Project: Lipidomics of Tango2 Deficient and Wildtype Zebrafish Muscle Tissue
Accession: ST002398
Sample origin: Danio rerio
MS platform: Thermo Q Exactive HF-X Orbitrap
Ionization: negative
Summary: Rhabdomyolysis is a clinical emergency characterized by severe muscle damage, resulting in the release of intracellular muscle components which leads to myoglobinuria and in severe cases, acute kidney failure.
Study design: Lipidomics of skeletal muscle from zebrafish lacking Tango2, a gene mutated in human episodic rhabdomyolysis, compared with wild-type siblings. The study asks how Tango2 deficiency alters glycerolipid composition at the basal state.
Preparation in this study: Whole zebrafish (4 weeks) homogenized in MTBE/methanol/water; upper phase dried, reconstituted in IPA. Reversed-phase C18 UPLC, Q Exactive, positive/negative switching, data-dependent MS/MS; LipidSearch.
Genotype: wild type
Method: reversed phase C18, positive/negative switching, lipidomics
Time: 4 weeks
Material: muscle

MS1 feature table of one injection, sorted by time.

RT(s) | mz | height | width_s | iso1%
806 | 889.8642 | 2.9e5 | 19 | -
806 | 232.9844 | 2.2e5 | 12 | -
806 | 680.6226 | 1.8e5 | 11 | -
806 | 201.8346 | 1.8e5 | 8 | -
808 | 577.5944 | 1.4e6 | 17 | 41
808 | 662.6473 | 1.2e6 | 13 | -
808 | 709.6572 | 7.4e5 | 12 | -
808 | 900.7525 | 7.3e5 | 12 | -
808 | 841.7201 | 6.7e5 | 13 | -
808 | 887.6845 | 4.8e5 | 5 | -
808 | 734.6682 | 3.4e5 | 9 | -
808 | 698.6251 | 3.3e5 | 8 | -
808 | 720.6901 | 2.9e5 | 7 | -
808 | 297.2434 | 1.7e5 | 8 | -
809 | 696.6525 | 2.5e6 | 7 | 56
809 | 650.6474 | 2.0e6 | 7 | 42
809 | 694.6738 | 1.2e6 | 7 | 47
809 | 938.7637 | 9.3e5 | 8 | 64
809 | 901.7405 | 8.8e5 | 7 | 58
809 | 1520.9693 | 7.3e5 | 32 | -
809 | 852.7334 | 6.9e5 | 8 | 58
809 | 898.7387 | 4.6e5 | 9 | -
809 | 740.6780 | 4.3e5 | 8 | -
809 | 915.7371 | 3.9e5 | 9 | -
809 | 862.5253 | 3.5e5 | 40 | -
809 | 511.0382 | 2.3e5 | 17 | -
809 | 395.0116 | 2.2e5 | 8 | -
809 | 397.2264 | 1.8e5 | 13 | -
809 | 416.9980 | 1.6e5 | 13 | -
810 | 1543.9657 | 4.4e5 | 21 | 88
810 | 218.8832 | 3.9e5 | 20 | -
810 | 1566.9688 | 3.7e5 | 44 | -
810 | 1028.8701 | 3.4e5 | 7 | -
810 | 842.6671 | 3.3e5 | 8 | -
812 | 910.7291 | 2.3e6 | 7 | 65
812 | 831.8196 | 1.9e6 | 8 | 62
812 | 964.7790 | 9.4e5 | 7 | 47
812 | 960.7208 | 8.3e5 | 8 | -
812 | 721.4636 | 4.5e5 | 15 | 71
812 | 987.7432 | 3.6e5 | 9 | -
812 | 725.6435 | 3.0e5 | 28 | -
812 | 324.9903 | 2.3e5 | 23 | -
812 | 489.0161 | 1.7e5 | 28 | -
813 | 1469.9511 | 2.2e6 | 48 | -
813 | 708.6530 | 1.8e6 | 11 | -
813 | 663.6512 | 5.7e5 | 9 | 47
813 | 831.6665 | 4.5e5 | 5 | -
814 | 1174.8445 | 8.8e5 | 7 | -
814 | 862.5847 | 8.6e5 | 16 | -
814 | 692.6580 | 7.0e5 | 7 | -
814 | 724.6834 | 4.4e5 | 8 | 55
814 | 1431.9357 | 4.4e5 | 28 | 104
814 | 929.8920 | 3.6e5 | 19 | 70
814 | 990.7902 | 3.0e5 | 12 | -
816 | 934.7067 | 2.1e6 | 7 | 66
816 | 918.7193 | 1.8e6 | 8 | 76
816 | 961.7267 | 1.5e6 | 8 | 54
816 | 1519.9655 | 9.5e5 | 32 | -
816 | 858.7000 | 8.2e5 | 9 | 52
816 | 996.7639 | 6.7e5 | 8 | 47
816 | 1028.8042 | 2.7e5 | 11 | -
816 | 436.0270 | 2.5e5 | 35 | -
817 | 1470.9544 | 1.9e6 | 47 | -
817 | 982.7892 | 1.5e6 | 5 | 68
817 | 863.5274 | 1.4e6 | 16 | 34
817 | 914.7710 | 7.1e5 | 7 | -
817 | 301.6930 | 6.2e5 | 19 | -
817 | 1008.8056 | 6.1e5 | 8 | 70
817 | 740.5238 | 4.8e5 | 24 | -
817 | 770.5731 | 4.1e5 | 20 | -
817 | 717.7146 | 2.2e5 | 12 | -
817 | 397.0098 | 1.9e5 | 24 | -
817 | 431.0314 | 1.8e5 | 13 | -
818 | 1419.9370 | 1.2e6 | 24 | 84
818 | 845.8354 | 8.9e5 | 7 | -
818 | 941.7743 | 3.9e5 | 7 | -
818 | 440.9966 | 3.3e5 | 34 | -
818 | 861.6033 | 3.0e5 | 23 | -
818 | 434.0259 | 2.7e5 | 24 | -
818 | 358.9936 | 2.4e5 | 47 | -
818 | 203.8317 | 2.0e5 | 11 | -
820 | 815.8242 | 1.2e6 | 7 | 53
820 | 882.6979 | 7.5e5 | 7 | 61
820 | 901.8997 | 6.7e5 | 9 | 76
820 | 1040.8072 | 3.3e5 | 7 | -
820 | 1766.9555 | 2.1e5 | 8 | -
820 | 296.9966 | 1.9e5 | 23 | -
820 | 242.9869 | 1.8e5 | 17 | -
821 | 882.7436 | 2.5e6 | 7 | 55
821 | 920.7227 | 5.4e5 | 9 | -
821 | 864.5161 | 3.8e5 | 21 | -
821 | 823.0722 | 3.3e5 | 12 | -
821 | 694.6386 | 2.7e5 | 7 | -
821 | 297.0149 | 2.1e5 | 11 | -
822 | 915.7583 | 1.8e6 | 8 | 68
822 | 855.7357 | 1.7e6 | 7 | 52
822 | 1467.9333 | 1.4e6 | 43 | 92
822 | 748.6842 | 9.4e5 | 7 | -
822 | 928.7501 | 7.5e5 | 5 | -
822 | 1517.9495 | 7.1e5 | 47 | 82
822 | 702.6790 | 6.4e5 | 5 | -
822 | 738.5101 | 2.3e5 | 13 | -
822 | 469.0291 | 1.8e5 | 23 | -
822 | 244.9844 | 1.6e5 | 13 | -
824 | 958.7516 | 1.7e6 | 11 | 50
824 | 856.6832 | 1.7e6 | 8 | 52
824 | 952.7756 | 7.4e5 | 12 | -
824 | 1074.8148 | 6.7e5 | 7 | 76
824 | 1452.9680 | 6.0e5 | 20 | -
824 | 708.6890 | 5.2e5 | 11 | 48
824 | 905.7285 | 3.4e5 | 8 | -
824 | 774.5436 | 3.4e5 | 21 | -
824 | 978.7938 | 3.0e5 | 15 | -
824 | 532.7996 | 2.2e5 | 15 | -
824 | 505.0110 | 2.0e5 | 15 | -
825 | 620.6444 | 6.5e5 | 5 | -
825 | 863.6014 | 5.0e5 | 23 | -
825 | 1014.7912 | 4.4e5 | 5 | -
825 | 1501.9785 | 4.0e5 | 13 | -
825 | 1013.7832 | 3.6e5 | 5 | -
825 | 465.7873 | 2.2e5 | 23 | -
825 | 413.0213 | 1.7e5 | 9 | -
826 | 722.6694 | 2.9e6 | 7 | 57
826 | 676.6633 | 2.0e6 | 7 | -
826 | 712.6397 | 8.6e5 | 5 | -
826 | 917.8921 | 7.1e5 | 9 | 74
826 | 899.8806 | 6.8e5 | 11 | 51
826 | 365.0028 | 3.1e5 | 78 | -
826 | 680.0283 | 2.7e5 | 52 | -
826 | 609.5585 | 2.6e5 | 16 | -
826 | 1515.9321 | 2.2e5 | 12 | -
826 | 852.5742 | 2.1e5 | 13 | -
828 | 866.7495 | 1.6e6 | 5 | 50
828 | 912.7552 | 1.1e6 | 5 | 55
828 | 898.7295 | 7.4e5 | 11 | 80
828 | 902.7248 | 6.8e5 | 7 | -
828 | 932.7404 | 5.1e5 | 11 | 49
828 | 859.8511 | 3.1e5 | 5 | -
828 | 838.5575 | 1.8e5 | 8 | -
829 | 1433.9517 | 7.8e5 | 11 | 54
829 | 738.7006 | 5.0e5 | 7 | -
829 | 896.7590 | 4.5e5 | 7 | -
829 | 1545.9780 | 3.5e5 | 28 | 112
829 | 284.9963 | 1.9e5 | 12 | -
829 | 549.8462 | 1.6e5 | 11 | -
830 | 1521.9793 | 1.0e6 | 35 | 109
830 | 913.8972 | 7.3e5 | 7 | 79
830 | 832.6754 | 5.2e5 | 5 | -
830 | 605.6259 | 4.2e5 | 28 | 52
830 | 800.5472 | 3.0e5 | 15 | -
830 | 931.9081 | 2.4e5 | 7 | -
830 | 394.9943 | 1.9e5 | 13 | -
830 | 204.9890 | 1.8e5 | 36 | -
832 | 966.7911 | 2.1e6 | 7 | 63
832 | 633.6576 | 9.8e5 | 27 | 59
832 | 992.8071 | 6.3e5 | 7 | -
832 | 235.9259 | 2.6e5 | 52 | -
832 | 308.9971 | 2.2e5 | 9 | -
832 | 300.9908 | 1.9e5 | 9 | -
832 | 447.0260 | 1.9e5 | 20 | -
832 | 315.0063 | 1.8e5 | 7 | -
833 | 941.7794 | 4.5e5 | 7 | -
833 | 940.7771 | 3.8e5 | 9 | -
833 | 298.9932 | 2.3e5 | 12 | -
833 | 325.0084 | 1.6e5 | 11 | -
833 | 226.9932 | 1.5e5 | 15 | -
834 | 722.9749 | 7.1e5 | 7 | 117
834 | 736.4886 | 5.9e5 | 37 | 79
834 | 748.4866 | 5.5e5 | 16 | 82
834 | 735.4805 | 4.6e5 | 20 | 69
834 | 721.9645 | 3.3e5 | 7 | -
834 | 320.9963 | 2.5e5 | 17 | -
834 | 250.9941 | 2.3e5 | 31 | -
834 | 217.8496 | 2.3e5 | 12 | -
834 | 793.0678 | 2.1e5 | 9 | -
834 | 323.0123 | 2.0e5 | 25 | -
834 | 379.0003 | 1.8e5 | 9 | -
836 | 722.7050 | 5.2e5 | 7 | -
836 | 971.9394 | 3.5e5 | 8 | -
836 | 248.9216 | 2.7e5 | 25 | -
836 | 203.8317 | 2.4e5 | 16 | -
836 | 353.0032 | 2.3e5 | 15 | -
836 | 201.7974 | 1.6e5 | 11 | -
837 | 873.8670 | 1.6e6 | 7 | 64
837 | 998.7817 | 9.5e5 | 7 | 79
837 | 722.4727 | 4.8e5 | 12 | -
837 | 341.0031 | 3.2e5 | 119 | -
837 | 220.8449 | 2.7e5 | 23 | -
837 | 911.6949 | 2.4e5 | 8 | -
837 | 540.0365 | 2.3e5 | 23 | -
837 | 324.9902 | 2.3e5 | 15 | -
837 | 451.0364 | 1.9e5 | 12 | -
837 | 383.0133 | 1.8e5 | 13 | -
838 | 1421.9517 | 1.2e6 | 31 | -
838 | 321.8138 | 6.1e5 | 146 | -
838 | 847.6638 | 4.6e5 | 7 | -
838 | 669.0515 | 4.1e5 | 94 | -
838 | 1566.9700 | 3.4e5 | 21 | -
838 | 736.6841 | 2.7e5 | 8 | -
838 | 487.0200 | 2.6e5 | 12 | -
838 | 390.8707 | 2.3e5 | 13 | -
838 | 1395.9357 | 2.3e5 | 15 | -
838 | 460.1550 | 2.3e5 | 43 | -
838 | 540.7894 | 1.9e5 | 23 | -
838 | 407.0305 | 1.9e5 | 9 | -
838 | 517.0300 | 1.8e5 | 9 | -
840 | 863.5586 | 7.1e5 | 7 | -
840 | 954.7923 | 3.7e5 | 7 | -
841 | 972.7664 | 2.9e6 | 8 | 61
841 | 912.7439 | 1.5e6 | 8 | 52
841 | 946.7513 | 1.1e6 | 7 | 65
841 | 1523.9968 | 7.8e5 | 28 | 83
841 | 886.7299 | 4.7e5 | 5 | -
841 | 962.7369 | 4.3e5 | 7 | -
841 | 537.7935 | 3.3e5 | 90 | -
841 | 816.8272 | 2.6e5 | 8 | -
841 | 389.0042 | 2.5e5 | 23 | -
841 | 989.7537 | 2.3e5 | 8 | -
841 | 483.0078 | 2.0e5 | 16 | -
841 | 300.9909 | 1.6e5 | 16 | -
842 | 619.6418 | 1.2e6 | 17 | -
842 | 218.8808 | 7.6e5 | 31 | -
842 | 887.8813 | 7.5e5 | 8 | 55
842 | 492.1093 | 3.2e5 | 15 | -
842 | 323.8112 | 2.4e5 | 40 | -
842 | 743.5429 | 2.3e5 | 24 | -
842 | 532.8000 | 2.1e5 | 9 | -
842 | 415.0011 | 2.0e5 | 8 | -
844 | 770.5729 | 2.7e5 | 8 | -
844 | 729.6774 | 2.4e5 | 5 | -
844 | 248.9955 | 2.3e5 | 25 | -
844 | 248.9731 | 1.7e5 | 12 | -
844 | 368.9970 | 1.7e5 | 19 | -
845 | 863.5111 | 1.2e6 | 35 | -
845 | 857.8710 | 9.3e5 | 7 | 73
845 | 944.9488 | 5.4e5 | 9 | -
845 | 469.0283 | 1.9e5 | 17 | -
846 | 1422.9559 | 9.4e5 | 28 | -
846 | 1128.8595 | 7.8e5 | 7 | -
846 | 1435.9654 | 6.0e5 | 31 | 74
846 | 1102.8439 | 5.2e5 | 5 | -
846 | 942.9318 | 4.4e5 | 9 | -
846 | 1526.0067 | 4.4e5 | 35 | -
846 | 735.5841 | 3.3e5 | 12 | -
846 | 455.0134 | 2.2e5 | 17 | -
846 | 291.0064 | 1.9e5 | 13 | -
848 | 941.9306 | 4.3e5 | 15 | -
848 | 1075.0765 | 4.2e5 | 40 | -
848 | 793.0638 | 2.5e5 | 9 | -
848 | 987.7841 | 2.5e5 | 7 | -
848 | 473.2827 | 2.2e5 | 13 | -
848 | 228.9892 | 2.2e5 | 20 | -
848 | 381.0149 | 2.0e5 | 20 | -
848 | 287.0116 | 2.0e5 | 12 | -
848 | 437.0225 | 1.8e5 | 9 | -
848 | 354.9993 | 1.6e5 | 11 | -
849 | 959.9404 | 7.4e5 | 7 | 60
849 | 884.7125 | 5.7e5 | 7 | 38
849 | 919.1677 | 2.7e5 | 21 | -
849 | 1480.9953 | 2.6e5 | 15 | -
849 | 305.0023 | 2.6e5 | 58 | -
851 | 1424.9716 | 9.0e5 | 32 | -
851 | 736.7215 | 4.3e5 | 7 | -
851 | 1461.9814 | 3.6e5 | 29 | 107
851 | 201.8346 | 3.3e5 | 55 | -
851 | 203.7988 | 2.9e5 | 112 | -
851 | 1666.9643 | 2.5e5 | 9 | -
851 | 322.9928 | 2.2e5 | 8 | -
852 | 1397.9472 | 2.9e5 | 13 | 86
853 | 750.7016 | 5.5e5 | 5 | -
853 | 223.8389 | 3.9e5 | 21 | -
853 | 862.5252 | 3.6e5 | 13 | -
853 | 823.0738 | 3.6e5 | 13 | -
853 | 218.8884 | 3.5e5 | 16 | -
853 | 220.8450 | 1.9e5 | 16 | -
855 | 724.4882 | 9.8e5 | 16 | 95
855 | 955.9444 | 4.5e5 | 13 | 81
855 | 491.0490 | 3.0e5 | 54 | -
855 | 332.9968 | 3.0e5 | 163 | -
855 | 855.0919 | 2.6e5 | 12 | -
855 | 258.8188 | 2.3e5 | 11 | -
856 | 201.8020 | 1.7e6 | 206 | -
856 | 222.8297 | 3.7e5 | 33 | -
856 | 263.7722 | 3.3e5 | 147 | -
856 | 218.9796 | 3.0e5 | 169 | -
856 | 748.9883 | 2.9e5 | 11 | -
856 | 599.0498 | 2.4e5 | 31 | -
856 | 344.9965 | 2.3e5 | 40 | -
856 | 451.0015 | 2.1e5 | 15 | -
856 | 257.0028 | 2.0e5 | 13 | -
856 | 253.8266 | 1.6e5 | 12 | -
857 | 1423.9678 | 1.2e6 | 32 | -
857 | 862.6342 | 9.2e5 | 13 | -
857 | 224.8267 | 3.9e5 | 108 | -
857 | 749.9979 | 2.7e5 | 11 | -
857 | 283.9453 | 2.3e5 | 15 | -
857 | 373.0097 | 2.3e5 | 17 | -
857 | 330.9995 | 2.0e5 | 13 | -
857 | 258.9998 | 1.8e5 | 19 | -
859 | 824.5467 | 3.9e5 | 62 | -
859 | 796.0850 | 3.7e5 | 210 | -
859 | 813.0724 | 3.5e5 | 270 | -
859 | 851.1060 | 3.5e5 | 127 | -
859 | 266.1513 | 2.4e5 | 25 | -
859 | 569.0233 | 2.2e5 | 13 | -
860 | 915.9138 | 1.4e6 | 7 | 62
860 | 850.5645 | 8.2e5 | 32 | -
860 | 675.7050 | 8.0e5 | 32 | -
860 | 676.7075 | 6.5e5 | 9 | -
860 | 737.4956 | 5.0e5 | 20 | 98
860 | 740.5239 | 4.8e5 | 32 | -
860 | 826.5613 | 4.7e5 | 67 | -
860 | 830.5944 | 4.4e5 | 13 | -
860 | 248.9955 | 3.7e5 | 17 | -
860 | 768.5565 | 2.9e5 | 21 | -
860 | 718.5395 | 2.2e5 | 16 | -
861 | 802.5640 | 6.9e5 | 19 | -
861 | 762.5089 | 6.0e5 | 47 | -
861 | 232.9315 | 2.9e5 | 61 | -
861 | 539.0317 | 2.9e5 | 75 | -
861 | 385.0092 | 2.6e5 | 106 | -
863 | 1456.9959 | 3.8e5 | 24 | -
863 | 352.8533 | 2.2e5 | 17 | -
863 | 390.8706 | 1.9e5 | 15 | -
864 | 1501.0018 | 1.1e6 | 39 | 78
864 | 929.9323 | 6.7e5 | 7 | -
864 | 1463.9964 | 4.0e5 | 35 | -
864 | 1000.7995 | 3.7e5 | 8 | -
864 | 774.5429 | 3.3e5 | 27 | -
864 | 792.5537 | 3.1e5 | 32 | -
864 | 858.8772 | 2.7e5 | 8 | -
864 | 353.2003 | 2.6e5 | 29 | -
864 | 648.6745 | 2.2e5 | 8 | -
864 | 499.0202 | 1.9e5 | 17 | -
864 | 408.9911 | 1.6e5 | 11 | -
865 | 471.0246 | 3.3e5 | 122 | -
865 | 492.1098 | 2.4e5 | 9 | -
865 | 305.0027 | 2.3e5 | 8 | -
867 | 985.9898 | 4.6e5 | 11 | 62
867 | 228.9892 | 2.6e5 | 20 | -
867 | 855.0929 | 2.5e5 | 11 | -
868 | 1478.0095 | 1.7e6 | 58 | -
868 | 899.9191 | 9.9e5 | 7 | 68
868 | 647.6732 | 5.4e5 | 15 | -
868 | 768.5563 | 3.6e5 | 8 | -
868 | 1458.0031 | 3.6e5 | 12 | -
868 | 735.5843 | 3.0e5 | 9 | -
868 | 689.7178 | 2.5e5 | 5 | -
868 | 435.0072 | 1.8e5 | 15 | -
869 | 661.6889 | 1.3e6 | 17 | 43
869 | 1425.9811 | 9.6e5 | 44 | 79
869 | 1437.9830 | 5.1e5 | 20 | -
869 | 299.9189 | 3.7e5 | 182 | -
869 | 743.5449 | 3.1e5 | 28 | -
869 | 519.0254 | 2.4e5 | 19 | -
869 | 532.7992 | 2.2e5 | 5 | -
871 | 1001.9869 | 6.0e5 | 11 | 52
871 | 983.9784 | 3.6e5 | 12 | -
871 | 852.5752 | 3.4e5 | 32 | -
871 | 440.9966 | 3.1e5 | 42 | -
871 | 1028.8707 | 2.7e5 | 59 | -
871 | 472.0298 | 1.8e5 | 11 | -
872 | 891.8144 | 7.3e5 | 5 | -
872 | 227.7953 | 3.8e5 | 40 | -
873 | 738.5064 | 5.1e5 | 20 | -
873 | 203.8316 | 2.5e5 | 11 | -
873 | 746.5160 | 2.0e5 | 9 | -
873 | 461.7928 | 2.0e5 | 9 | -
875 | 221.8425 | 2.2e6 | 20 | -
875 | 207.8365 | 7.3e5 | 23 | -
875 | 863.6039 | 5.4e5 | 20 | -
875 | 829.5803 | 3.4e5 | 16 | -
876 | 219.8455 | 2.9e6 | 19 | -
876 | 257.8196 | 2.4e6 | 39 | -
876 | 259.8163 | 9.3e5 | 20 | -
876 | 725.4948 | 7.7e5 | 19 | 93
876 | 405.0157 | 4.4e5 | 16 | -
876 | 341.1088 | 3.6e5 | 21 | -
876 | 1459.0130 | 2.5e5 | 15 | -
877 | 261.8924 | 7.9e5 | 56 | -
877 | 205.8394 | 6.6e5 | 62 | -
877 | 263.8893 | 5.6e5 | 70 | -
877 | 218.8884 | 5.3e5 | 7 | -
877 | 225.7982 | 5.0e5 | 86 | -
877 | 680.0284 | 3.5e5 | 47 | -
877 | 395.0112 | 2.8e5 | 54 | -
877 | 353.0030 | 2.6e5 | 33 | -
877 | 220.8451 | 2.5e5 | 15 | -
877 | 261.8125 | 1.9e5 | 8 | -
879 | 255.8226 | 2.5e6 | 40 | -
879 | 319.8169 | 6.4e5 | 124 | -
879 | 455.0132 | 2.0e5 | 9 | -
879 | 242.1760 | 1.8e5 | 12 | -
880 | 231.9319 | 2.5e6 | 115 | -
880 | 957.9623 | 1.3e6 | 7 | 57
880 | 742.5398 | 8.1e5 | 17 | -
880 | 916.8368 | 7.9e5 | 7 | -
880 | 764.5242 | 5.3e5 | 82 | -
880 | 411.0058 | 3.6e5 | 343 | -
880 | 839.0910 | 3.6e5 | 78 | -
